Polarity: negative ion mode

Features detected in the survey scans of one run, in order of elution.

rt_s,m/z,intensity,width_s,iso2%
960,485.292,4.4e1,5,-
960,789.537,3.6e1,3,-
960,699.520,3.0e1,5,-
960,889.698,2.9e1,9,-
960,202.861,2.4e1,8,-
960,499.364,1.6e1,6,-
960,284.780,1.6e1,3,-
961,118.933,2.8e1,6,-
961,383.710,2.5e1,6,-
961,174.873,1.9e1,5,-
961,681.497,1.8e1,5,-
961,215.852,1.6e1,6,-
961,381.279,3.6e1,3,-
961,763.579,3.4e1,6,-
961,761.586,2.3e1,5,-
961,499.371,1.8e1,4,-
961,929.677,1.7e1,4,-
961,1131.846,9.1e0,4,-
962,1135.863,3.7e1,11,-
962,383.714,2.9e1,6,-
962,1091.829,2.8e1,5,-
962,681.521,2.7e1,4,-
962,102.940,2.4e1,4,-
962,703.488,1.7e1,7,-
962,916.684,3.9e1,5,-
962,423.335,2.5e1,4,-
962,721.573,1.1e1,4,-
963,806.623,3.0e1,16,-
963,905.694,1.9e1,4,-
963,793.606,1.5e1,4,-
963,845.423,1.1e1,6,-
963,711.517,3.6e1,3,-
963,733.505,1.7e1,4,-
964,646.554,4.2e1,6,-
964,515.321,4.1e1,5,-
964,701.513,3.2e1,7,-
964,222.848,2.2e1,7,-
964,991.742,1.4e1,5,-
965,669.512,6.8e1,7,-
965,697.502,6.4e1,12,-
